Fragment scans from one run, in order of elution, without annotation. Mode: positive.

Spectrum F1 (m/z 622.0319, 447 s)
[172.942, 10]
[214.999, 9]
[224.906, 9]
[227.926, 7]
[245.094, 11]
[292.230, 8]
[330.967, 8]
[331.954, 14]
[334.950, 9]
[342.008, 11]
[353.212, 7]
[364.930, 8]
[393.962, 9]
[415.981, 8]
[477.009, 8]
[520.031, 14]
[539.996, 27]
[549.972, 8]
[558.002, 8]
[570.932, 8]
[619.411, 8]
[622.035, 100]

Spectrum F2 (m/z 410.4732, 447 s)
[131.088, 14]
[184.046, 15]
[222.092, 17]
[269.132, 9]
[282.944, 15]
[286.294, 14]
[317.069, 8]
[320.143, 6]
[329.157, 10]
[371.744, 16]
[391.338, 6]
[401.878, 4]
[404.340, 8]
[410.469, 100]

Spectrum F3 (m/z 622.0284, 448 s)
[186.958, 7]
[187.949, 7]
[247.994, 6]
[256.119, 9]
[273.226, 7]
[282.849, 5]
[290.921, 5]
[292.232, 6]
[329.965, 9]
[331.955, 6]
[333.953, 5]
[334.947, 6]
[348.024, 6]
[385.728, 5]
[393.974, 14]
[455.999, 6]
[476.018, 8]
[540.983, 9]
[565.317, 7]
[579.018, 8]
[580.327, 7]
[622.027, 100]

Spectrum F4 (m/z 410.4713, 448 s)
[226.040, 6]
[229.129, 15]
[307.979, 8]
[324.367, 5]
[353.283, 10]
[362.939, 9]
[408.232, 2]
[410.474, 100]

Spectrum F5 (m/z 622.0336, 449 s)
[226.914, 9]
[227.928, 6]
[228.909, 3]
[229.918, 12]
[233.918, 9]
[243.848, 9]
[248.913, 14]
[287.951, 7]
[289.931, 11]
[331.955, 15]
[336.745, 12]
[350.807, 5]
[391.266, 6]
[392.730, 9]
[394.198, 6]
[437.204, 6]
[455.977, 8]
[475.974, 4]
[538.959, 8]
[539.987, 9]
[620.457, 6]
[622.025, 100]

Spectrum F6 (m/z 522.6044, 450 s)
[192.060, 87]
[254.051, 61]
[286.010, 57]
[298.355, 47]
[299.783, 92]
[316.784, 65]
[326.922, 49]
[344.005, 64]
[348.952, 52]
[370.254, 71]
[415.181, 15]
[439.112, 49]
[446.923, 100]
[519.275, 41]

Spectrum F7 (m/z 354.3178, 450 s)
[77.008, 6]
[80.951, 5]
[97.056, 12]
[99.063, 13]
[113.083, 9]
[129.075, 14]
[143.088, 6]
[183.105, 6]
[253.227, 5]
[259.201, 5]
[275.242, 4]
[295.283, 10]
[295.309, 6]
[308.269, 4]
[312.271, 5]
[313.290, 23]
[314.297, 7]
[331.300, 63]
[331.356, 6]
[332.311, 8]
[338.291, 5]
[354.318, 100]

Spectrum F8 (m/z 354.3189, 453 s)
[111.063, 4]
[113.079, 13]
[115.061, 7]
[129.073, 4]
[131.093, 6]
[145.108, 4]
[196.865, 3]
[226.106, 4]
[228.118, 13]
[292.917, 2]
[295.281, 15]
[296.282, 5]
[310.351, 3]
[313.191, 5]
[313.289, 26]
[315.302, 3]
[319.002, 7]
[331.299, 54]
[332.306, 12]
[333.300, 3]
[333.325, 7]
[354.321, 100]

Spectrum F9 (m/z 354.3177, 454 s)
[81.070, 6]
[97.047, 8]
[99.062, 9]
[111.063, 8]
[113.081, 19]
[129.078, 8]
[154.163, 7]
[167.052, 6]
[169.087, 7]
[177.132, 7]
[228.119, 8]
[270.221, 7]
[295.281, 17]
[296.295, 7]
[303.256, 8]
[311.331, 9]
[313.251, 6]
[313.295, 44]
[314.292, 16]
[331.305, 58]
[332.303, 16]
[354.315, 100]

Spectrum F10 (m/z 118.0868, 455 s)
[103.015, 2]
[118.087, 100]

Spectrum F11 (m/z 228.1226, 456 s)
[137.989, 15]
[165.978, 30]
[193.162, 26]
[199.805, 5]
[216.877, 12]
[228.121, 100]

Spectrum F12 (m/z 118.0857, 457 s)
[112.989, 13]
[118.089, 100]

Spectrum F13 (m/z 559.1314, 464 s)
[107.073, 23]
[168.100, 15]
[210.791, 3]
[221.160, 20]
[225.059, 9]
[227.043, 20]
[252.960, 6]
[286.023, 19]
[287.010, 12]
[290.176, 12]
[297.084, 15]
[344.082, 28]
[346.981, 19]
[371.097, 9]
[375.988, 6]
[384.436, 4]
[393.120, 13]
[440.237, 10]
[485.046, 9]
[551.711, 7]
[559.129, 100]

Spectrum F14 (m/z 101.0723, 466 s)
[91.506, 54]
[98.842, 5]
[101.072, 100]

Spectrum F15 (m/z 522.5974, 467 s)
[170.997, 6]
[189.930, 11]
[256.822, 9]
[264.706, 2]
[367.985, 7]
[370.712, 7]
[439.881, 2]
[465.836, 6]
[480.064, 4]
[480.972, 10]
[500.227, 6]
[503.305, 11]
[519.139, 11]
[522.604, 100]

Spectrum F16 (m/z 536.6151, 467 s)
[98.987, 24]
[223.065, 9]
[269.709, 4]
[281.292, 15]
[294.157, 18]
[328.038, 10]
[355.068, 14]
[356.069, 6]
[392.331, 9]
[398.801, 14]
[415.978, 10]
[476.748, 7]
[496.973, 11]
[536.617, 100]

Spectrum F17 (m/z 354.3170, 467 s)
[77.004, 4]
[99.062, 18]
[101.044, 15]
[102.039, 5]
[111.114, 5]
[113.079, 13]
[127.093, 12]
[143.126, 5]
[169.143, 4]
[214.045, 6]
[231.227, 7]
[295.280, 6]
[296.288, 5]
[297.298, 4]
[313.294, 23]
[314.281, 9]
[315.305, 5]
[331.301, 37]
[332.308, 13]
[333.376, 4]
[342.264, 5]
[354.321, 100]

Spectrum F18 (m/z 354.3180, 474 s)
[80.949, 5]
[85.101, 6]
[113.076, 19]
[117.074, 10]
[119.050, 7]
[125.079, 10]
[129.072, 14]
[154.114, 8]
[155.122, 7]
[252.273, 6]
[295.277, 7]
[296.291, 6]
[301.032, 6]
[313.290, 16]
[313.321, 6]
[314.294, 13]
[331.301, 100]
[332.304, 7]
[336.312, 7]
[337.299, 5]
[352.346, 6]
[354.318, 96]

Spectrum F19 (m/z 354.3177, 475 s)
[97.048, 11]
[99.064, 10]
[101.043, 12]
[103.074, 7]
[104.065, 7]
[113.081, 10]
[129.073, 13]
[130.071, 6]
[139.145, 6]
[147.086, 6]
[188.127, 6]
[199.165, 7]
[201.184, 8]
[223.194, 6]
[229.057, 6]
[281.929, 6]
[295.279, 6]
[311.281, 8]
[313.293, 15]
[331.303, 100]
[332.304, 22]
[354.317, 97]

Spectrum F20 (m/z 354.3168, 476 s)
[83.086, 10]
[99.066, 10]
[102.038, 8]
[113.076, 10]
[114.082, 10]
[117.073, 12]
[125.136, 11]
[128.094, 9]
[129.074, 11]
[131.069, 9]
[170.101, 8]
[254.233, 9]
[268.242, 12]
[274.880, 8]
[285.257, 8]
[295.280, 10]
[313.286, 27]
[314.290, 21]
[331.303, 100]
[332.311, 10]
[333.300, 12]
[335.298, 9]

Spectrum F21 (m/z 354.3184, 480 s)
[101.044, 9]
[102.039, 5]
[118.033, 4]
[128.096, 5]
[140.090, 6]
[141.106, 5]
[147.083, 8]
[186.188, 6]
[195.211, 5]
[197.228, 3]
[203.191, 4]
[228.119, 12]
[266.226, 3]
[295.283, 7]
[313.300, 23]
[314.298, 10]
[331.301, 83]
[332.304, 12]
[333.306, 4]
[336.309, 4]
[352.352, 4]
[354.318, 100]

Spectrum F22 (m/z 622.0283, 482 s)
[177.064, 11]
[225.964, 11]
[226.913, 8]
[230.994, 11]
[248.908, 7]
[271.933, 8]
[274.925, 10]
[283.303, 8]
[283.860, 7]
[286.936, 7]
[288.989, 7]
[289.939, 6]
[342.259, 11]
[369.755, 7]
[427.050, 8]
[427.251, 9]
[432.970, 7]
[441.923, 9]
[457.989, 8]
[502.838, 12]
[618.412, 7]
[622.030, 100]

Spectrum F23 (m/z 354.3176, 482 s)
[75.027, 5]
[89.045, 4]
[97.052, 6]
[99.062, 20]
[101.044, 8]
[111.062, 4]
[127.095, 10]
[145.101, 5]
[147.080, 7]
[154.104, 5]
[162.906, 5]
[204.191, 5]
[211.191, 4]
[253.239, 4]
[295.270, 5]
[313.287, 17]
[313.316, 4]
[314.290, 4]
[331.302, 44]
[332.309, 27]
[336.313, 5]
[354.318, 100]

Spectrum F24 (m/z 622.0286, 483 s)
[191.017, 5]
[207.986, 7]
[228.120, 18]
[229.924, 7]
[291.952, 5]
[351.157, 7]
[371.960, 4]
[387.798, 5]
[393.180, 6]
[393.963, 4]
[394.146, 5]
[403.275, 5]
[413.985, 5]
[439.693, 5]
[475.984, 5]
[477.995, 4]
[510.881, 8]
[522.158, 6]
[540.010, 11]
[574.152, 4]
[620.398, 6]
[622.029, 100]

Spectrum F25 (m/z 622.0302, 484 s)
[168.005, 18]
[208.985, 15]
[211.897, 18]
[227.991, 15]
[245.158, 15]
[267.946, 16]
[285.170, 25]
[289.934, 15]
[351.980, 14]
[391.309, 13]
[423.126, 15]
[455.988, 10]
[467.921, 11]
[475.979, 19]
[529.673, 11]
[540.008, 30]
[578.968, 13]
[583.116, 10]
[589.582, 13]
[603.267, 17]
[619.536, 12]
[622.029, 100]

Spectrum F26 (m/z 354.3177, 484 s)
[99.066, 4]
[101.041, 5]
[102.040, 5]
[111.063, 4]
[113.078, 9]
[121.068, 4]
[130.073, 5]
[147.090, 7]
[159.104, 4]
[228.117, 6]
[254.870, 5]
[295.284, 6]
[297.126, 4]
[313.292, 28]
[314.287, 6]
[331.259, 4]
[331.302, 66]
[331.348, 4]
[332.304, 13]
[333.300, 5]
[349.307, 4]
[354.318, 100]

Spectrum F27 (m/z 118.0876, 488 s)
[116.973, 15]
[118.087, 100]

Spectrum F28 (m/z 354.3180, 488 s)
[78.008, 3]
[101.043, 4]
[113.078, 5]
[115.056, 7]
[117.072, 6]
[130.079, 3]
[147.085, 4]
[189.951, 3]
[219.184, 3]
[245.228, 3]
[246.227, 3]
[254.869, 3]
[270.231, 3]
[293.291, 3]
[295.294, 5]
[311.233, 3]
[313.288, 20]
[314.291, 11]
[317.243, 3]
[331.303, 42]
[332.308, 14]
[354.318, 100]

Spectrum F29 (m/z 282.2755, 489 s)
[80.948, 25]
[153.069, 20]
[161.130, 29]
[171.133, 11]
[229.045, 17]
[242.118, 24]
[282.277, 100]

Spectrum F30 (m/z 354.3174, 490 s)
[83.085, 3]
[99.063, 13]
[101.041, 3]
[112.065, 4]
[113.082, 2]
[131.092, 2]
[163.113, 3]
[165.089, 3]
[196.876, 4]
[267.816, 3]
[275.093, 3]
[284.289, 3]
[287.237, 3]
[295.282, 12]
[311.260, 4]
[313.292, 15]
[331.302, 56]
[332.304, 22]
[333.297, 2]
[336.310, 2]
[352.150, 2]
[354.320, 100]

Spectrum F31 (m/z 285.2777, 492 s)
[89.060, 25]
[107.085, 13]
[115.143, 8]
[139.151, 14]
[225.189, 13]
[226.111, 12]
[228.123, 40]
[229.130, 15]
[232.862, 13]
[244.131, 9]
[245.879, 8]
[245.896, 6]
[261.001, 10]
[285.274, 100]

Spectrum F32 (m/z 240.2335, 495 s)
[223.196, 26]
[240.230, 100]

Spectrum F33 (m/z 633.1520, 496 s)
[115.076, 14]
[187.050, 13]
[207.033, 15]
[226.058, 18]
[255.037, 13]
[267.997, 13]
[284.812, 13]
[341.023, 20]
[355.071, 15]
[356.077, 17]
[357.070, 13]
[357.933, 12]
[371.114, 34]
[373.092, 12]
[374.104, 14]
[375.124, 16]
[448.129, 14]
[542.939, 13]
[544.879, 21]
[564.196, 14]
[598.868, 19]
[633.156, 100]

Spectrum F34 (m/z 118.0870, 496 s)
[90.904, 12]
[118.086, 100]

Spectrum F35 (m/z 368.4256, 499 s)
[83.019, 4]
[190.027, 5]
[228.119, 5]
[229.126, 6]
[245.100, 3]
[251.839, 7]
[257.291, 7]
[260.036, 6]
[265.019, 4]
[286.095, 5]
[299.840, 4]
[300.835, 5]
[355.090, 3]
[368.426, 100]

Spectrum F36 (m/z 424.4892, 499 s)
[138.918, 19]
[170.997, 9]
[180.873, 18]
[181.950, 30]
[184.877, 21]
[198.857, 12]
[228.082, 14]
[228.125, 39]
[245.227, 30]
[281.300, 24]
[337.792, 5]
[344.776, 26]
[405.314, 25]
[424.486, 100]

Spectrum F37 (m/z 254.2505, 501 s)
[80.947, 36]
[138.908, 26]
[165.164, 18]
[254.249, 100]

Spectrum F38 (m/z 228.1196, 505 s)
[90.979, 66]
[95.102, 77]
[137.964, 69]
[182.952, 73]
[208.228, 18]
[211.131, 100]
[220.147, 65]
[226.206, 44]

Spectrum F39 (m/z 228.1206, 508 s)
[97.946, 8]
[146.997, 2]
[156.978, 12]
[160.122, 3]
[182.959, 10]
[191.183, 12]
[228.119, 100]

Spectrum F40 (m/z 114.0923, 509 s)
[113.069, 12]
[113.105, 3]
[114.092, 100]

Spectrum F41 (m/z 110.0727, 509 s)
[91.020, 5]
[99.513, 17]
[110.073, 100]

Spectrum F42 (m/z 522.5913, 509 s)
[98.987, 10]
[224.762, 3]
[228.128, 16]
[295.815, 18]
[299.063, 16]
[322.109, 18]
[325.240, 5]
[379.912, 11]
[381.340, 24]
[405.343, 9]
[408.280, 8]
[453.698, 3]
[475.962, 6]
[502.234, 7]
[522.594, 100]

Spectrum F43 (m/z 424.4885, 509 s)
[127.080, 14]
[196.887, 8]
[201.032, 12]
[228.119, 25]
[254.828, 10]
[260.807, 20]
[298.346, 12]
[361.844, 14]
[382.008, 16]
[424.484, 100]

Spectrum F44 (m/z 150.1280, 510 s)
[82.055, 21]
[91.052, 29]
[107.063, 15]
[109.078, 23]
[134.072, 22]
[150.131, 100]

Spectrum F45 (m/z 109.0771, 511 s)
[98.509, 16]
[109.076, 100]

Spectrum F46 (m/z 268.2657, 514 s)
[123.113, 22]
[137.132, 21]
[149.891, 5]
[225.954, 8]
[246.064, 19]
[250.113, 27]
[251.131, 19]
[251.200, 19]
[268.264, 100]

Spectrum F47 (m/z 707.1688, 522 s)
[164.046, 3]
[191.000, 3]
[223.056, 3]
[265.004, 3]
[267.000, 7]
[269.014, 3]
[282.048, 9]
[299.079, 4]
[311.255, 3]
[356.072, 5]
[357.071, 4]
[361.043, 3]
[372.123, 6]
[373.104, 10]
[409.423, 3]
[431.089, 6]
[447.121, 7]
[448.119, 3]
[481.933, 3]
[579.969, 3]
[625.628, 3]
[707.172, 100]

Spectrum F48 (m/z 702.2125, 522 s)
[207.034, 16]
[223.061, 15]
[224.061, 8]
[265.025, 11]
[267.000, 10]
[268.006, 10]
[281.052, 28]
[299.059, 19]
[300.069, 7]
[341.016, 20]
[355.070, 100]
[356.072, 13]
[357.068, 10]
[359.041, 8]
[371.099, 44]
[372.104, 23]
[373.093, 18]
[429.088, 26]
[445.124, 30]
[446.121, 9]
[447.118, 8]
[520.142, 8]

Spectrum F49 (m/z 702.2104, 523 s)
[167.057, 26]
[207.033, 32]
[223.063, 61]
[225.055, 23]
[267.000, 48]
[281.052, 28]
[282.051, 32]
[285.011, 37]
[297.083, 28]
[297.125, 17]
[299.055, 25]
[299.076, 27]
[341.023, 30]
[355.070, 100]
[356.071, 39]
[371.103, 85]
[372.104, 48]
[373.094, 30]
[408.771, 17]
[445.121, 48]
[446.119, 23]
[702.216, 28]

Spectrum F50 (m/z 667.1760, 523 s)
[150.048, 17]
[179.081, 20]
[228.125, 14]
[267.997, 16]
[281.037, 17]
[283.266, 28]
[299.059, 14]
[300.061, 17]
[326.797, 13]
[341.018, 62]
[343.014, 14]
[355.087, 27]
[359.039, 16]
[361.056, 17]
[382.046, 37]
[429.085, 100]
[430.110, 18]
[430.987, 16]
[550.060, 17]
[626.956, 16]
[664.632, 15]
[665.556, 14]

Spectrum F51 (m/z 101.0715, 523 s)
[100.075, 30]
[101.072, 100]
[101.115, 22]

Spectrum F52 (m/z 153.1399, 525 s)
[112.890, 6]
[135.067, 13]
[136.052, 21]
[153.141, 100]

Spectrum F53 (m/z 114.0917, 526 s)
[85.085, 26]
[114.092, 100]

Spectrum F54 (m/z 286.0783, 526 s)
[106.087, 10]
[157.949, 19]
[174.863, 12]
[201.978, 15]
[203.865, 15]
[226.102, 12]
[228.038, 16]
[228.122, 100]
[229.097, 30]
[230.863, 10]
[234.907, 19]
[243.889, 50]
[245.883, 14]
[247.107, 10]
[249.052, 17]
[284.289, 14]

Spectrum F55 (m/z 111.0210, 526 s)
[97.012, 100]

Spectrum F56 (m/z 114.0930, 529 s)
[113.115, 19]
[114.090, 100]
[114.141, 22]

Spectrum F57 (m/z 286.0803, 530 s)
[228.122, 100]
[229.136, 15]
[241.135, 14]
[243.894, 29]
[247.025, 17]
[261.893, 19]
[271.233, 11]
[284.283, 14]
[286.079, 13]

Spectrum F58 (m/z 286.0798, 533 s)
[97.074, 23]
[121.077, 20]
[133.089, 18]
[168.001, 25]
[192.856, 10]
[202.864, 30]
[228.120, 100]
[229.137, 21]
[230.122, 42]
[232.854, 15]
[233.894, 23]
[241.126, 26]
[243.882, 22]
[245.882, 27]
[263.885, 18]
[284.327, 19]
[284.345, 29]

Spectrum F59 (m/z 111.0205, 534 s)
[100.015, 100]

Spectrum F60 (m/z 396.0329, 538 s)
[80.948, 25]
[148.040, 14]
[158.994, 12]
[184.888, 26]
[228.123, 100]
[249.909, 16]
[298.037, 16]
[335.192, 18]
[337.173, 15]
[338.334, 16]
[361.768, 12]
[379.309, 5]
[380.323, 23]
[393.384, 19]

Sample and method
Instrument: maXis
Study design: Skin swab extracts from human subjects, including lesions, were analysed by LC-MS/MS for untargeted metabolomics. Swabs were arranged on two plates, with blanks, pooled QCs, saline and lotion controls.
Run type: blank
Data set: skin swabs
Tags: skin swabs, lesions
